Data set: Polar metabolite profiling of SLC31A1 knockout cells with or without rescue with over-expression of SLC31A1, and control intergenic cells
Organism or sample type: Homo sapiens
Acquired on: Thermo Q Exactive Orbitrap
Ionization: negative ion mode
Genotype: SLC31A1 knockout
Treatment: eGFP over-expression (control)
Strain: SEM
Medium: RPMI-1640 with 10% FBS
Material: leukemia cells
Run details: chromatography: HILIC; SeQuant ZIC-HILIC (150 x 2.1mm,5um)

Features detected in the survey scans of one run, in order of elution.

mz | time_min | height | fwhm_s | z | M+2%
216.854 | 9.63 | 3.5e5 | 14 | - | -
419.040 | 9.63 | 3.4e5 | 11 | - | -
169.008 | 9.63 | 3.1e5 | 45 | - | -
117.929 | 9.65 | 7.3e5 | 24 | - | -
327.908 | 9.65 | 7.2e5 | 8 | - | -
403.942 | 9.65 | 5.1e5 | 8 | 1 | -
153.990 | 9.65 | 3.1e5 | 11 | - | -
114.934 | 9.65 | 3.0e5 | 24 | - | -
422.004 | 9.67 | 4.2e5 | 7 | 1 | -
625.950 | 9.68 | 2.1e6 | 8 | 1 | 15
192.911 | 9.68 | 1.6e6 | 21 | - | -
243.062 | 9.68 | 1.5e6 | 18 | - | -
175.025 | 9.68 | 1.3e6 | 13 | - | -
535.028 | 9.68 | 9.4e5 | 23 | - | -
154.947 | 9.68 | 8.2e5 | 35 | - | -
290.945 | 9.68 | 6.4e5 | 35 | - | -
563.986 | 9.68 | 6.3e5 | 15 | 1 | -
236.988 | 9.68 | 6.0e5 | 26 | - | -
197.979 | 9.68 | 4.3e5 | 21 | - | -
444.966 | 9.68 | 4.1e5 | 9 | - | -
390.982 | 9.68 | 3.4e5 | 11 | - | -
316.891 | 9.68 | 3.3e5 | 23 | - | -
258.921 | 9.68 | 3.3e5 | 14 | - | -
309.019 | 9.68 | 3.2e5 | 11 | - | -
143.916 | 9.68 | 3.1e5 | 18 | - | -
184.979 | 9.68 | 3.0e5 | 13 | - | -
375.998 | 9.70 | 4.9e5 | 10 | - | -
332.976 | 9.70 | 3.2e5 | 24 | - | -
138.020 | 9.71 | 4.2e6 | 18 | 1 | -
185.987 | 9.71 | 2.3e6 | 13 | - | -
102.056 | 9.71 | 1.7e6 | 6 | - | -
295.918 | 9.71 | 1.1e6 | 12 | - | -
562.057 | 9.71 | 9.6e5 | 8 | 1 | 10
177.040 | 9.71 | 9.1e5 | 13 | - | -
314.966 | 9.71 | 7.4e5 | 29 | - | -
426.955 | 9.71 | 6.6e5 | 11 | - | -
197.978 | 9.71 | 5.1e5 | 33 | - | -
514.035 | 9.71 | 3.6e5 | 8 | - | -
141.019 | 9.71 | 3.6e5 | 13 | - | -
232.925 | 9.71 | 3.2e5 | 19 | - | -
233.030 | 9.73 | 3.0e6 | 25 | - | -
189.040 | 9.73 | 2.4e6 | 29 | - | -
247.046 | 9.73 | 1.9e6 | 13 | - | -
263.041 | 9.73 | 1.2e6 | 11 | 1 | -
321.046 | 9.73 | 1.2e6 | 11 | - | -
80.965 | 9.73 | 1.1e6 | 253 | - | -
138.986 | 9.73 | 6.7e5 | 14 | - | -
251.041 | 9.73 | 6.6e5 | 32 | - | -
279.036 | 9.73 | 5.4e5 | 16 | - | -
259.046 | 9.73 | 4.9e5 | 8 | - | -
204.051 | 9.73 | 4.5e5 | 11 | - | -
77.029 | 9.73 | 4.4e5 | 13 | - | -
261.949 | 9.73 | 4.1e5 | 4 | - | -
220.046 | 9.73 | 3.8e5 | 11 | - | -
198.041 | 9.73 | 3.6e5 | 10 | - | -
383.084 | 9.73 | 3.5e5 | 9 | - | -
200.986 | 9.73 | 3.5e5 | 29 | - | -
313.062 | 9.73 | 3.3e5 | 9 | - | -
103.999 | 9.73 | 3.3e5 | 37 | - | -
222.043 | 9.73 | 3.2e5 | 6 | - | -
339.057 | 9.73 | 3.2e5 | 14 | - | -
239.140 | 9.73 | 3.0e5 | 4 | - | -
235.046 | 9.75 | 5.1e5 | 18 | - | -
160.025 | 9.76 | 1.9e6 | 27 | - | -
100.934 | 9.76 | 9.0e5 | 10 | - | -
246.043 | 9.76 | 6.3e5 | 6 | - | -
219.051 | 9.76 | 6.0e5 | 11 | - | -
185.969 | 9.76 | 5.6e5 | 25 | - | -
331.093 | 9.76 | 4.1e5 | 8 | - | -
232.046 | 9.76 | 3.5e5 | 8 | - | -
172.025 | 9.76 | 3.4e5 | 10 | - | -
163.113 | 9.76 | 3.4e5 | 32 | - | -
243.977 | 9.76 | 3.0e5 | 8 | - | -
250.093 | 9.76 | 3.0e5 | 10 | - | -
227.961 | 9.78 | 6.5e5 | 17 | - | -
264.983 | 9.78 | 3.5e5 | 22 | - | -
201.981 | 9.79 | 1.6e6 | 16 | - | -
108.042 | 9.79 | 8.2e5 | 14 | - | -
165.960 | 9.79 | 6.2e5 | 16 | - | -
323.062 | 9.79 | 5.8e5 | 17 | - | -
246.971 | 9.79 | 5.2e5 | 16 | - | -
171.030 | 9.79 | 5.2e5 | 48 | - | -
159.041 | 9.79 | 4.6e5 | 19 | - | -
292.067 | 9.79 | 3.9e5 | 8 | - | -
264.072 | 9.79 | 3.6e5 | 8 | - | -
234.062 | 9.79 | 3.5e5 | 17 | - | -
181.976 | 9.79 | 3.1e5 | 6 | - | -
305.052 | 9.81 | 5.1e5 | 24 | - | -
146.039 | 9.81 | 2.4e6 | 10 | - | -
273.966 | 9.81 | 1.4e6 | 17 | - | -
397.115 | 9.81 | 1.1e6 | 8 | 1 | -
172.062 | 9.81 | 8.5e5 | 11 | - | -
276.053 | 9.81 | 5.8e5 | 13 | - | -
262.057 | 9.81 | 5.0e5 | 11 | - | -
257.091 | 9.81 | 4.6e5 | 6 | - | -
275.093 | 9.81 | 4.0e5 | 4 | - | -
283.051 | 9.81 | 3.6e5 | 11 | - | -
314.052 | 9.81 | 3.5e5 | 14 | - | -
78.959 | 9.84 | 2.4e6 | 10 | - | -
246.062 | 9.84 | 1.9e6 | 15 | - | -
290.052 | 9.84 | 1.6e6 | 15 | - | -
146.038 | 9.84 | 8.9e5 | 14 | - | -
146.093 | 9.84 | 7.8e5 | 13 | - | -
331.056 | 9.84 | 7.2e5 | 10 | - | -
306.065 | 9.84 | 6.9e5 | 22 | - | -
174.051 | 9.84 | 6.2e5 | 11 | - | -
128.030 | 9.84 | 6.1e5 | 6 | - | -
146.034 | 9.84 | 4.5e5 | 10 | - | -
184.002 | 9.84 | 4.3e5 | 16 | - | -
159.030 | 9.84 | 4.1e5 | 21 | - | -
349.019 | 9.84 | 3.3e5 | 10 | - | -
315.069 | 9.84 | 3.3e5 | 10 | - | -
169.047 | 9.84 | 3.2e5 | 14 | - | -
204.004 | 9.84 | 3.2e5 | 14 | - | -
276.073 | 9.84 | 3.1e5 | 11 | - | -
578.032 | 9.86 | 4.2e5 | 15 | - | -
168.028 | 9.87 | 3.8e6 | 16 | 1 | -
154.027 | 9.87 | 3.3e6 | 14 | - | -
122.985 | 9.87 | 3.1e6 | 11 | - | -
156.030 | 9.87 | 2.4e6 | 14 | - | -
280.036 | 9.87 | 2.1e6 | 11 | 1 | -
147.043 | 9.87 | 1.8e6 | 13 | - | -
88.040 | 9.87 | 1.5e6 | 16 | - | -
351.094 | 9.87 | 1.3e6 | 12 | 1 | -
114.056 | 9.87 | 1.2e6 | 73 | - | -
183.062 | 9.87 | 1.1e6 | 16 | - | -
175.038 | 9.87 | 1.0e6 | 11 | - | -
337.094 | 9.87 | 1.0e6 | 11 | 1 | -
95.962 | 9.87 | 8.3e5 | 13 | - | -
216.051 | 9.87 | 6.4e5 | 21 | - | -
184.971 | 9.87 | 6.3e5 | 13 | - | -
277.085 | 9.87 | 5.8e5 | 8 | - | -
100.040 | 9.87 | 5.0e5 | 27 | - | -
200.069 | 9.87 | 3.7e5 | 11 | - | -
278.069 | 9.87 | 3.7e5 | 7 | - | -
304.048 | 9.87 | 3.6e5 | 14 | - | -
289.085 | 9.87 | 3.6e5 | 5 | - | -
548.192 | 9.87 | 3.6e5 | 10 | 1 | -
695.245 | 9.89 | 9.3e5 | 8 | 1 | 6
659.232 | 9.89 | 5.8e5 | 5 | 1 | 6
114.020 | 9.89 | 3.5e6 | 14 | - | -
146.041 | 9.89 | 3.3e6 | 8 | - | -
146.052 | 9.89 | 2.9e6 | 10 | - | -
218.035 | 9.89 | 2.6e6 | 13 | - | -
174.049 | 9.89 | 1.7e6 | 13 | - | -
152.012 | 9.89 | 1.6e6 | 14 | - | -
200.056 | 9.89 | 1.1e6 | 17 | - | -
145.998 | 9.89 | 9.2e5 | 8 | - | -
112.040 | 9.89 | 9.0e5 | 13 | - | -
174.031 | 9.89 | 8.8e5 | 13 | - | -
186.041 | 9.89 | 8.4e5 | 11 | - | -
427.125 | 9.89 | 5.7e5 | 10 | 1 | -
167.035 | 9.89 | 4.7e5 | 14 | - | -
186.026 | 9.89 | 4.5e5 | 13 | - | -
173.979 | 9.89 | 4.5e5 | 6 | - | -
681.214 | 9.89 | 4.3e5 | 10 | 1 | -
230.067 | 9.89 | 3.9e5 | 15 | - | -
365.125 | 9.89 | 3.8e5 | 12 | - | -
842.298 | 9.89 | 3.6e5 | 6 | - | -
317.112 | 9.89 | 3.4e5 | 10 | - | -
864.278 | 9.89 | 3.4e5 | 10 | - | -
174.102 | 9.89 | 3.3e5 | 11 | - | -
498.149 | 9.89 | 3.2e5 | 8 | - | -
476.165 | 9.89 | 3.0e5 | 5 | - | -
278.046 | 9.92 | 4.0e5 | 8 | - | -
534.161 | 9.92 | 3.4e5 | 10 | - | -
228.064 | 9.92 | 3.2e5 | 11 | - | -
129.032 | 9.92 | 3.2e5 | 14 | - | -
134.046 | 9.95 | 3.9e6 | 13 | - | -
334.059 | 9.95 | 1.3e6 | 10 | 1 | -
228.051 | 9.95 | 9.7e5 | 16 | - | -
146.054 | 9.95 | 9.2e5 | 8 | - | -
220.032 | 9.95 | 7.2e5 | 17 | - | -
229.959 | 9.95 | 6.8e5 | 27 | - | -
131.083 | 9.95 | 6.5e5 | 6 | - | -
213.017 | 9.95 | 5.7e5 | 14 | - | -
174.088 | 9.95 | 3.9e5 | 11 | - | -
154.995 | 9.95 | 3.5e5 | 13 | - | -
220.046 | 9.95 | 3.0e5 | 10 | - | -
686.122 | 9.97 | 2.2e6 | 10 | 1 | 14
353.053 | 9.97 | 1.7e6 | 25 | - | -
334.047 | 9.97 | 6.8e5 | 14 | - | -
335.043 | 9.97 | 2.7e6 | 19 | 1 | -
300.049 | 9.97 | 1.1e6 | 10 | - | -
343.091 | 9.97 | 8.3e5 | 6 | - | -
202.036 | 9.97 | 5.6e5 | 14 | - | -
102.020 | 9.97 | 5.3e5 | 27 | - | -
131.035 | 9.97 | 5.3e5 | 14 | - | -
334.126 | 9.97 | 4.6e5 | 13 | - | -
162.041 | 9.97 | 4.4e5 | 13 | - | -
192.051 | 9.97 | 4.4e5 | 11 | - | -
261.025 | 9.97 | 4.2e5 | 18 | - | -
381.543 | 9.97 | 4.0e5 | 6 | - | -
339.959 | 9.97 | 3.8e5 | 10 | - | -
248.049 | 9.97 | 3.1e5 | 11 | - | -
366.987 | 9.97 | 3.1e5 | 6 | - | -
243.027 | 9.99 | 5.3e5 | 10 | - | -
137.041 | 10.00 | 3.6e6 | 13 | - | -
250.057 | 10.00 | 2.5e6 | 15 | - | -
362.054 | 10.00 | 1.2e6 | 10 | 1 | -
